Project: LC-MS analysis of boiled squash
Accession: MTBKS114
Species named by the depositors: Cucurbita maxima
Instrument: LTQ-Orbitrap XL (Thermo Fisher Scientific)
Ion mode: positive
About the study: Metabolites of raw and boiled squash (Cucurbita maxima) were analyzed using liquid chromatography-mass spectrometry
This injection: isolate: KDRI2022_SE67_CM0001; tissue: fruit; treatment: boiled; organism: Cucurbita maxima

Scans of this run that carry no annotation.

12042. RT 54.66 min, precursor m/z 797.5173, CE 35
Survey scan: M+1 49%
>25% at m/z 519.273 / 520.280.

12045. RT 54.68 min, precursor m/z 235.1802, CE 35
>25% at m/z 86.049.
5-25% at m/z 87.104.

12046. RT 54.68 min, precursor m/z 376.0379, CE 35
>25% at m/z 307.919.
5-25% at m/z 308.931.

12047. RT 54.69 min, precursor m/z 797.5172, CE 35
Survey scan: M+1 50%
>25% at m/z 519.264.
5-25% at m/z 520.313.

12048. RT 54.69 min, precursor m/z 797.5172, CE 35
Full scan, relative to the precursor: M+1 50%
>25% at m/z 519.283 / 520.323.

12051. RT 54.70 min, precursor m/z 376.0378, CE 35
>25% at m/z 307.914.
5-25% at m/z 308.937.

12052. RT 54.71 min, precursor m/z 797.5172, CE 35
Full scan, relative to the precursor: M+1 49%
>25% at m/z 519.313 / 520.297.

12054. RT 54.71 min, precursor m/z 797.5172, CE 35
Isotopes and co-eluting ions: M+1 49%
>25% at m/z 519.279 / 520.303.

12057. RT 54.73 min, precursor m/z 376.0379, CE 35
>25% at m/z 307.919.
<5% at m/z 309.054.

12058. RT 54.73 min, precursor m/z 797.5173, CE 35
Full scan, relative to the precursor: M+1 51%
>25% at m/z 519.275.
5-25% at m/z 520.317.

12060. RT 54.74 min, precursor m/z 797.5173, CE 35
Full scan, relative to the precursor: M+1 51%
>25% at m/z 519.264 / 520.300.

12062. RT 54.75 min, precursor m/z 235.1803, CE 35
>25% at m/z 85.991.
5-25% at m/z 87.027.

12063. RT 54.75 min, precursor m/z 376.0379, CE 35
>25% at m/z 307.906.
<5% at m/z 308.974.

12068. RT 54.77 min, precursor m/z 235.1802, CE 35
>25% at m/z 85.988.
5-25% at m/z 87.028.

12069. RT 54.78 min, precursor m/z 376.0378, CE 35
>25% at m/z 307.957.
5-25% at m/z 308.908.

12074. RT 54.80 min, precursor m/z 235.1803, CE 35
>25% at m/z 85.994.
5-25% at m/z 87.092.

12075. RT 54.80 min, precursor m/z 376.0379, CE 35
>25% at m/z 307.982.
5-25% at m/z 308.871.

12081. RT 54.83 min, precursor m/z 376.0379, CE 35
>25% at m/z 307.970.
5-25% at m/z 308.999.

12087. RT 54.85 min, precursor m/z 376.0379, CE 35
>25% at m/z 307.942.
5-25% at m/z 308.981.

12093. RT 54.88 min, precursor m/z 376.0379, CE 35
>25% at m/z 307.967.
5-25% at m/z 308.919.

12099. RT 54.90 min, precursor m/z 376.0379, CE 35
>25% at m/z 307.975.
5-25% at m/z 308.922.

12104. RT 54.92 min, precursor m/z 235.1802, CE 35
>25% at m/z 86.059.
<5% at m/z 87.060.

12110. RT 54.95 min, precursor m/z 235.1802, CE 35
>25% at m/z 86.035.
<5% at m/z 87.094.

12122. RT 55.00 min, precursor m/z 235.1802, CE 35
>25% at m/z 86.045.
5-25% at m/z 87.082.

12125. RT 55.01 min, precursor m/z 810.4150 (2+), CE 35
>25% at m/z 736.473 / 679.948 / 1164.490.
5-25% at m/z 665.965 / 787.838 / 1221.471 / 722.346 / 1065.434 / 793.083 / 1165.449 / 801.630 / 788.477 / 727.646.
<5% at m/z 1222.489 / 994.346 / 722.974 / 1066.538 / 308.249.

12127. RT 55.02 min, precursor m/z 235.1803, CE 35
>25% at m/z 86.003.
5-25% at m/z 87.111.

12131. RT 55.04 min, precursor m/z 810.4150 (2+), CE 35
>25% at m/z 736.465 / 679.966.
5-25% at m/z 1164.512 / 788.026 / 665.954 / 722.574 / 1221.466 / 1065.376 / 793.098 / 1165.581.
<5% at m/z 727.643 / 994.426 / 1066.538 / 801.888 / 1222.605 / 308.246 / 801.268.

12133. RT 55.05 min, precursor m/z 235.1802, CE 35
>25% at m/z 85.995.
5-25% at m/z 87.114.

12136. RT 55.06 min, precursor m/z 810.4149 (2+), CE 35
>25% at m/z 736.451 / 679.786.
5-25% at m/z 1164.475 / 787.798 / 722.508 / 666.006 / 1221.534 / 680.393 / 1065.421 / 1165.459 / 793.169 / 727.761 / 994.372 / 788.438 / 801.686.
<5% at m/z 1222.625 / 1136.485 / 1066.552 / 308.169 / 1358.684.

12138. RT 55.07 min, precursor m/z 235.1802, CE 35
>25% at m/z 86.036.
<5% at m/z 87.102.

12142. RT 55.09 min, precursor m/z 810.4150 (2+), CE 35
>25% at m/z 736.478 / 679.740 / 1164.515.
5-25% at m/z 788.016 / 680.350 / 666.013 / 1221.559 / 1065.416 / 722.342 / 793.213 / 1165.542 / 801.611 / 722.944.
<5% at m/z 994.462 / 728.007 / 727.365 / 1222.598 / 1066.489 / 308.177.

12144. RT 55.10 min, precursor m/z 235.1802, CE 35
>25% at m/z 86.009.
5-25% at m/z 87.107.

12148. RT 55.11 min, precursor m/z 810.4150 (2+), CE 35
>25% at m/z 736.345 / 679.946 / 1164.495.
5-25% at m/z 787.962 / 736.954 / 665.999 / 1221.480 / 1065.339 / 722.365 / 1165.425 / 793.192 / 801.676 / 994.358 / 727.731.
<5% at m/z 722.980 / 1222.556 / 1066.402 / 1358.572 / 1136.473 / 308.235 / 780.255 / 538.131.

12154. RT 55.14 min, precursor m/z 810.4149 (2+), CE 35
>25% at m/z 736.302 / 679.794 / 1164.518 / 736.914.
5-25% at m/z 788.112 / 665.842 / 680.399 / 722.508 / 1221.491 / 1065.412 / 1165.476 / 793.084 / 801.658 / 727.719 / 994.352.
<5% at m/z 1222.508 / 1066.347 / 666.473 / 671.200 / 1358.550 / 555.204 / 538.146 / 1136.373 / 308.161.

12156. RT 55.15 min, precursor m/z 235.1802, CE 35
>25% at m/z 85.979.
5-25% at m/z 87.018.

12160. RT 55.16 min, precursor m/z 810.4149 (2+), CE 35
>25% at m/z 736.465 / 679.944.
5-25% at m/z 1164.402 / 666.006 / 722.556 / 787.814 / 1221.502 / 1065.472 / 1165.562 / 793.429 / 727.617 / 801.701 / 788.428 / 994.407.
<5% at m/z 1222.574 / 308.302 / 1066.523 / 1358.603.

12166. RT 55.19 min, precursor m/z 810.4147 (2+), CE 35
>25% at m/z 736.495 / 679.737.
5-25% at m/z 1164.412 / 680.367 / 722.505 / 787.813 / 665.848 / 1221.461 / 1065.389 / 793.051 / 1165.500 / 801.647 / 1222.515 / 994.453 / 727.677.
<5% at m/z 788.498 / 666.466 / 308.203 / 1066.576.

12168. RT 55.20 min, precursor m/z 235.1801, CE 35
>25% at m/z 86.014.
5-25% at m/z 87.115.

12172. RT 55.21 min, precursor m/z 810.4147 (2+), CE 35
>25% at m/z 736.468 / 679.971.
5-25% at m/z 1164.456 / 787.990 / 666.001 / 1221.550 / 722.530 / 1065.405 / 801.699 / 793.143 / 1165.549.
<5% at m/z 727.622 / 994.374 / 1222.527 / 1066.499 / 1358.542 / 681.331 / 780.324.

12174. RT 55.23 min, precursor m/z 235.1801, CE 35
>25% at m/z 86.032.
5-25% at m/z 87.049.

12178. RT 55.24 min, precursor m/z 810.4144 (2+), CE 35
>25% at m/z 736.460 / 679.930.
5-25% at m/z 1164.460 / 787.942 / 722.547 / 665.946 / 1221.465 / 1065.401 / 1165.504 / 793.090 / 801.603 / 1222.452.
<5% at m/z 994.305 / 727.634 / 1066.499.

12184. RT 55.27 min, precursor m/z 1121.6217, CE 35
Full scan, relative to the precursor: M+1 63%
>25% at m/z 843.393.
<5% at m/z 509.180 / 681.335.

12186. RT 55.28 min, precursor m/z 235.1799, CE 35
>25% at m/z 85.999.
5-25% at m/z 87.111.

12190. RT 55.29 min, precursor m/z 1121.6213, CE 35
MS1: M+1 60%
>25% at m/z 843.374.
<5% at m/z 509.261 / 681.359.

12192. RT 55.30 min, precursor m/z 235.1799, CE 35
>25% at m/z 85.980.
5-25% at m/z 87.023.

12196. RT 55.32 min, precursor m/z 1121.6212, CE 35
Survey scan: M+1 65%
>25% at m/z 843.368.
<5% at m/z 509.160 / 681.475.

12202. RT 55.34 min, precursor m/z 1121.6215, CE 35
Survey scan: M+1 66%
>25% at m/z 843.365.
<5% at m/z 509.316 / 681.389.

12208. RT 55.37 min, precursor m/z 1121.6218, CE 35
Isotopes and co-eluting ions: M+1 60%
>25% at m/z 843.360.
<5% at m/z 509.193 / 681.444.

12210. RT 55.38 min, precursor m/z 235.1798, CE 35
>25% at m/z 86.018.
<5% at m/z 87.011.

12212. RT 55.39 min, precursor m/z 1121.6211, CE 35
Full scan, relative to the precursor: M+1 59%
>25% at m/z 843.390 / 1065.532 / 844.435.
5-25% at m/z 1105.574 / 509.170 / 845.422.
<5% at m/z 994.529 / 681.336 / 1037.581.

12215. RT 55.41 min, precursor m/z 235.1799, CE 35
>25% at m/z 85.986.
5-25% at m/z 87.026.
